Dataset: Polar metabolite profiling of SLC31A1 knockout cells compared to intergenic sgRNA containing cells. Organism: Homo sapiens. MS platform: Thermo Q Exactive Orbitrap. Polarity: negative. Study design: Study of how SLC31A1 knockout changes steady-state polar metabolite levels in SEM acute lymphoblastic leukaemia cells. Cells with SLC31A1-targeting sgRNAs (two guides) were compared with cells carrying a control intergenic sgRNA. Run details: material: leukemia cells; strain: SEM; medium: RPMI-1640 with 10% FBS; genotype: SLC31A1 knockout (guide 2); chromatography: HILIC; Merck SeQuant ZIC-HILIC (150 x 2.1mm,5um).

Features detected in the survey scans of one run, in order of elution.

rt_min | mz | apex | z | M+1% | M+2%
7.37 | 324.066 | 1.3e5 | - | - | -
7.37 | 361.078 | 1.3e5 | - | - | -
7.37 | 212.002 | 1.2e5 | - | - | -
7.37 | 127.040 | 1.1e5 | - | - | -
7.37 | 176.020 | 1.0e5 | - | - | -
7.37 | 149.997 | 8.6e4 | - | - | -
7.37 | 279.072 | 8.5e4 | - | - | -
7.38 | 245.039 | 1.3e6 | 1 | 15 | 5
7.38 | 460.900 | 7.7e5 | - | - | -
7.38 | 377.073 | 6.5e5 | 1 | 19 | -
7.38 | 197.977 | 5.7e5 | - | - | -
7.38 | 170.997 | 2.7e5 | - | - | -
7.38 | 100.004 | 1.1e5 | - | - | -
7.40 | 391.089 | 4.9e5 | 1 | 16 | -
7.40 | 139.999 | 3.0e5 | - | - | -
7.40 | 187.098 | 2.6e5 | - | - | -
7.40 | 355.001 | 1.9e5 | - | - | -
7.40 | 215.020 | 1.7e5 | - | - | -
7.40 | 191.056 | 9.1e4 | - | - | -
7.42 | 120.070 | 1.3e6 | - | - | -
7.42 | 701.028 | 2.0e5 | 1 | 33 | -
7.42 | 107.999 | 1.5e5 | - | - | -
7.42 | 315.072 | 1.1e5 | - | - | -
7.44 | 182.046 | 3.8e5 | - | - | -
7.44 | 108.003 | 3.0e5 | - | - | -
7.44 | 288.917 | 2.9e5 | - | - | -
7.44 | 198.060 | 2.4e5 | - | - | -
7.44 | 237.062 | 1.4e5 | - | - | -
7.44 | 124.988 | 1.2e5 | - | - | -
7.44 | 347.062 | 9.8e4 | - | - | -
7.46 | 287.041 | 4.5e5 | 1 | 16 | -
7.46 | 331.067 | 3.5e5 | - | - | -
7.46 | 197.999 | 2.2e5 | - | - | -
7.46 | 297.912 | 1.0e5 | - | - | -
7.48 | 458.902 | 1.4e6 | 1 | 18 | -
7.48 | 231.051 | 9.2e5 | 1 | 11 | -
7.48 | 359.062 | 4.1e5 | - | - | -
7.48 | 199.025 | 3.2e5 | - | - | -
7.48 | 197.915 | 2.3e5 | - | - | -
7.48 | 394.762 | 1.9e5 | - | - | -
